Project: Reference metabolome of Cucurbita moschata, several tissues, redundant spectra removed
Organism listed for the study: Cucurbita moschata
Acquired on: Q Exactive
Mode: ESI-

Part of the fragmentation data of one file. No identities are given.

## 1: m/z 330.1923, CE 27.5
59.0125 5
83.0490 5
102.0548 22
209.1177 100
210.1215 5
227.1285 37

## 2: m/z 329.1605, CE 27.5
59.0125 100
225.1491 80
269.1393 11

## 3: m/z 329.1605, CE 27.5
59.0125 100
225.1491 71
226.1523 4
269.1393 10

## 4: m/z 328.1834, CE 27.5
59.0124 1
68.0241 4
185.0061 8
186.0102 7
187.0180 1
198.0315 1
199.0213 12
200.0257 16
201.0347 2
214.0418 1
232.0208 1
233.0244 2
328.1845 100

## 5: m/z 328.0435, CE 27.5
68.0241 100
171.1019 10
211.1333 5
229.1441 4

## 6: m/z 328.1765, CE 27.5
59.0126 4
84.0442 7
97.0286 5
102.0549 56
163.1120 6
181.1224 14
207.1021 37
224.1287 4
225.1129 50
226.1159 2
310.1665 3
328.1764 100

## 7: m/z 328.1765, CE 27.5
59.0126 4
84.0442 7
97.0286 5
102.0549 56
163.1120 6
181.1224 14
207.1021 37
224.1287 4
225.1129 50
226.1159 2
310.1665 3
328.1764 100

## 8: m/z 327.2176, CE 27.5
71.0125 1
83.0486 1
85.0282 6
97.0648 6
110.0360 1
125.0963 2
127.1120 1
155.1433 1
171.1018 11
183.1384 5
185.1179 1
193.1227 2
209.1171 2
211.1334 27
212.1377 1
217.7473 1
221.1173 4
229.1440 14
239.1284 2
291.1965 3
309.2069 2
327.2177 100

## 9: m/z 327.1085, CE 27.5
59.0125 17
93.0333 5
121.0651 5
165.0549 100
166.0580 5

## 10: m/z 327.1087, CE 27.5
59.0125 40
71.0126 35
73.0281 4
83.0127 5
85.0283 6
87.0076 12
89.0231 26
93.0335 7
101.0230 20
107.0494 5
108.0205 6
109.0285 4
113.0234 16
119.0345 16
119.0492 49
135.0441 22
146.0367 5
147.0443 100
165.0550 44
179.0550 5
327.1087 26

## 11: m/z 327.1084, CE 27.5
59.0125 100
68.0242 8
71.0126 37
73.0281 49
83.0123 14
85.0283 5
89.0233 6
101.0231 38
113.0234 12
121.0283 4
143.0341 4
149.0233 18
161.0448 10
164.0471 5
312.0996 5

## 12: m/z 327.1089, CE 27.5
58.0046 5
59.0125 39
71.0125 36
85.0281 10
87.0075 10
89.0232 31
101.0232 25
107.0492 7
108.0204 8
109.0285 5
113.0233 13
119.0342 16
119.0492 49
121.0283 5
135.0441 24
146.0363 8
147.0442 100
148.0478 4
165.0548 46
179.0550 5
327.1080 23

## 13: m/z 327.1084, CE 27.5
59.0125 100
71.0126 42
73.0282 61
83.0126 14
89.0234 7
101.0232 46
113.0233 14
119.0338 4
131.0341 5
149.0444 6
161.0446 11

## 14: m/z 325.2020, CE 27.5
57.0331 5
59.0125 6
71.0488 10
83.0491 7
85.0647 4
87.0438 4
97.0282 5
97.0646 6
109.0647 20
169.1223 4
171.1018 4
181.1228 4
197.1175 40
209.1173 5
211.1332 20
225.1493 6
237.1485 9
249.1489 5
267.1596 7
289.1831 7
307.1919 13
325.2019 100

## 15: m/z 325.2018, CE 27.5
68.0241 43
83.0487 7
115.0754 7
125.0962 17
137.0962 12
155.1067 10
163.1123 5
178.0994 4
197.0270 33
209.1176 71
210.1218 4
211.0433 9
253.0902 6
267.1064 5
289.1829 5
307.1915 100
307.2203 5
308.1945 6

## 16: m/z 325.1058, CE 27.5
78.9578 50
96.9682 5
152.9949 100
171.0053 4
325.1061 8

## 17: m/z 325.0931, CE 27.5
59.0126 7
71.0126 7
117.0336 17
119.0493 6
145.0286 100
147.0444 10
163.0393 22
205.0502 5
325.0930 19

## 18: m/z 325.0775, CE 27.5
59.0123 8
70.0033 9
72.9918 12
75.0075 9
85.0282 6
101.0231 5
119.0491 58
133.0496 100
147.0647 6
161.0444 4
163.0391 45

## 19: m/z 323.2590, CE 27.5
59.0125 8
71.0126 1
101.0230 1
113.0234 1
113.0962 2
137.0959 1
199.1336 2
207.1749 2
223.1697 18
224.1734 1
305.2484 22
306.2522 2
323.2589 100

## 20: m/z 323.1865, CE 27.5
57.0332 7
59.0125 6
69.9933 10
71.0490 35
83.0490 8
95.0491 54
97.0646 12
109.0648 32
125.0964 6
135.0807 13
151.0760 16
151.1115 8
171.1019 100
177.1276 6
189.1280 12
209.1179 9
233.1180 13
249.1494 26
263.1648 6
287.1648 13
305.1760 27
323.1870 18

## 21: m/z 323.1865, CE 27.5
57.0333 13
59.0123 9
71.0489 28
73.0283 8
81.0331 11
83.0490 27
84.0203 15
95.0491 60
97.0645 9
99.0438 10
113.0598 58
125.0956 9
130.0861 9
135.0803 16
171.1020 12
185.1170 8
209.1179 33
237.1494 29
249.1484 10
287.1649 21
305.1761 67
323.1855 100

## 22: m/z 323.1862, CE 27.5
57.0333 7
59.0125 22
68.0240 4
69.0332 4
71.0489 8
83.0489 9
95.0490 5
98.0360 5
109.0647 33
111.0804 8
127.0755 14
127.1120 8
149.0963 10
151.0753 9
171.1017 100
195.1019 42
223.1328 5
265.1441 5
287.1649 8
305.1753 18
323.1864 12

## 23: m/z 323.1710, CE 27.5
59.0125 100

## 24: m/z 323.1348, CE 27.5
59.0125 100
71.0126 56
72.9917 4
85.0282 9
89.0232 51
95.0127 5
101.0233 32
113.0234 19
119.0340 26
179.0554 4
323.1348 72

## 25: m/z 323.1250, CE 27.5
59.0125 46
70.0499 15
71.0123 8
72.9919 5
78.9577 7
89.0232 15
101.0234 10
130.0864 9
160.0632 12
161.0714 57
175.0870 39
187.1083 8
189.0662 100
190.0696 7
203.0822 39
217.1187 8
323.1270 22

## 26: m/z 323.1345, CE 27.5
59.0125 100
71.0125 56
75.0075 29
85.0282 15
87.0077 7
89.0232 41
95.0132 6
101.0233 29
107.0913 5
113.0232 17
119.0338 20
142.0773 4
323.1350 84

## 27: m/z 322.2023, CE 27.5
128.1071 7
130.0864 100
322.2025 29

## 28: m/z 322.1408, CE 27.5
59.0125 22
71.0125 7
89.0230 4
101.0233 5
145.0762 100
188.0822 85
214.0980 31
256.1089 20
322.1405 12

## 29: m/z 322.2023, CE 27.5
128.1071 7
130.0863 100
239.0840 5
322.2021 30

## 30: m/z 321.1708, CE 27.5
68.0241 54
71.0489 12
81.0333 9
93.0332 12
95.0490 67
97.0646 9
99.0804 78
107.0492 12
109.0647 18
111.0441 10
121.0283 9
123.0803 12
125.0962 58
126.9945 12
149.0601 12
151.0756 100
167.0702 9
171.1021 17
185.1175 19
265.1443 33
303.1600 15
321.1708 41

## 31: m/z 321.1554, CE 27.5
59.0125 100

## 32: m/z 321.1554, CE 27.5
58.0045 4
59.0125 79
71.0126 56
72.9917 6
85.0281 10
89.0232 50
101.0232 34
113.0234 19
119.0342 21
119.0491 16
128.0340 4
141.0911 17
143.0450 5
159.1012 5
163.0392 8
321.1553 100

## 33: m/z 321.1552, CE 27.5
59.0125 11
69.8842 3
69.8884 3
71.0126 13
73.0281 3
85.0282 5
89.0232 2
101.0232 5
113.0234 4
113.0959 3
128.0340 2
143.0449 2
159.1019 33
160.1055 1
272.0892 1
303.1454 2
321.1553 100

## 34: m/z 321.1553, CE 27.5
59.0125 100

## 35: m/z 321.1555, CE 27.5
59.0125 100
71.0125 9
89.0232 8
101.0232 6

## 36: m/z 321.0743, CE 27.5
67.8987 13
69.4385 100
69.4425 20
70.5362 13
91.2661 17
96.6769 16
110.6131 14

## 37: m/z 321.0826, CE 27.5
57.0332 77
59.0125 100
69.0333 8
71.0125 33
85.0282 17
87.0074 12
93.0333 49
97.0283 11
99.0076 17
99.0439 92
101.0233 16
111.0077 12
125.0234 48
129.0183 90
141.0183 28
159.0290 18
161.0445 22
177.0397 37
183.1137 16
201.0396 19
201.1238 27
215.0821 15

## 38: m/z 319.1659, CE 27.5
58.0285 9
72.0079 5
91.0540 11
112.0757 5
118.0649 3
129.1022 81
147.0442 28
153.1023 4
154.0862 11
164.0708 74
171.1130 63
233.1654 34
275.1769 7
277.1563 3
319.1662 100

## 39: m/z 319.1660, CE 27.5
58.0285 6
72.0079 6
91.0540 13
118.0651 4
129.1023 64
147.0442 30
153.1020 5
154.0864 14
164.0708 73
171.1131 51
233.1655 45
275.1755 7
319.1659 100

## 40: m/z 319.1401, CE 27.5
58.0046 3
59.0125 69
71.0126 42
72.9918 5
73.0283 5
83.0124 3
85.0283 11
87.0078 3
89.0232 30
99.0073 3
101.0232 27
113.0233 16
119.0338 14
139.0755 18
157.0854 3
277.1226 3
319.1396 100

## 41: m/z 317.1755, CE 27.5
93.0333 12
183.1382 8
211.1333 100
212.1371 5
317.1758 11

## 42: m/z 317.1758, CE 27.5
93.0334 16
183.1384 8
211.1334 100
212.1369 6
223.1334 4
317.1758 16

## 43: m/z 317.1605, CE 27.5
59.0125 12
71.0125 9
71.0488 7
89.0230 5
97.0283 6
97.0647 6
99.0076 34
125.0961 15
163.1120 19
181.1226 53
199.1333 43
207.1020 57
209.1182 6
225.1127 100
226.1167 5
243.1235 94
244.1273 7
255.1134 6
273.1242 10
317.1609 67

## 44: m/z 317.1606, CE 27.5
59.0126 17
91.0390 4
97.0645 4
99.0075 24
105.0182 4
125.0961 5
163.1128 6
181.1228 30
185.1178 4
197.1177 8
199.1335 89
200.1364 5
207.1021 18
225.1129 56
226.1166 4
229.1445 5
243.1235 61
299.1501 4
317.1610 100

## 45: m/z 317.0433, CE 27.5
93.0333 100
115.0025 87
188.8107 28
201.9908 32
204.8488 28
221.0446 85
304.1905 28

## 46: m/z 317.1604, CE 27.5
59.0125 9
71.0490 6
97.0283 5
97.0648 5
99.0075 29
123.0803 4
125.0960 14
163.1118 17
181.1225 45
199.1334 56
207.1020 51
225.1127 100
226.1162 6
243.1236 90
244.1282 4
317.1606 80

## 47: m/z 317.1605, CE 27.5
59.0125 16
71.0489 5
87.0075 25
97.0282 4
99.0075 45
113.0233 5
125.0962 14
163.1119 9
181.1226 23
199.1334 38
207.1019 39
225.1127 100
226.1156 6
243.1234 83
244.1270 5
317.1609 79

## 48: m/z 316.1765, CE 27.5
83.0490 5
88.0391 40
209.1176 100
227.1282 40

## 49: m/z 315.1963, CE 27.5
52.0293 1
57.0334 1
59.0125 13
69.0184 1
70.8796 1
79.0539 6
83.0489 3
101.0416 1
110.8898 1
119.0854 10
121.0649 2
123.0428 1
131.0856 6
137.0963 4
187.1476 2
222.8478 1
232.9740 3
237.1640 2
253.1956 8
271.2065 15
315.1960 100

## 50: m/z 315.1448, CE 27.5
59.0125 4
87.0076 5
179.1069 13
197.1176 100
198.1208 5
241.1078 16
315.1448 38

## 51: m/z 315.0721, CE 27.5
108.0205 100
109.0285 35
152.0105 61
153.0184 27
315.0721 67

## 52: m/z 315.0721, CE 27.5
108.0205 100
109.0286 24
152.0105 52
153.0184 21
315.0721 62

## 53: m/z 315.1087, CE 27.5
59.0124 59
70.0356 50
88.0388 17
209.1166 22
237.0917 100
238.0947 13
267.1016 49
292.0977 13

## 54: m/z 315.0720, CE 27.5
108.0206 100
109.0285 57
152.0106 63
153.0184 51
315.0722 75

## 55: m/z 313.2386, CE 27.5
127.1123 1
139.1118 1
155.1069 16
156.1102 1
157.1224 1
295.2280 12
296.2302 1
311.2209 1
313.2385 100

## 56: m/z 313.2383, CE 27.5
59.0125 1
99.0805 1
125.0964 4
127.1119 5
129.0910 1
139.1120 2
141.1277 1
155.1068 1
165.0902 2
171.1018 4
198.1212 1
199.0972 2
199.1236 1
201.1126 29
202.1166 2
212.1376 3
213.1386 4
277.2166 3
295.2209 9
313.2370 100

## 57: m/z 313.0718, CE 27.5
121.0284 100
181.0649 4
225.0551 7
313.0717 15

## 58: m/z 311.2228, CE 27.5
58.0046 8
59.0125 11
68.0241 13
69.0331 14
85.0283 7
97.0284 90
98.0315 46
99.0322 23
125.0960 17
126.9942 10
127.1118 15
137.0963 32
138.0994 23
139.1019 13
171.1016 53
172.1054 45
173.1071 37
183.1381 12
201.1125 100
241.1329 8
275.2000 18
293.2036 68

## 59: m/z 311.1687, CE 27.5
183.0114 64
184.0163 3
311.1686 100

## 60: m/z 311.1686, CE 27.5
183.0114 69
311.1686 100

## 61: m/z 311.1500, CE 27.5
59.0125 100
207.1384 48

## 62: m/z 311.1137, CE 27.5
59.0125 100

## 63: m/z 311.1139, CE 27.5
59.0125 100
71.0125 5
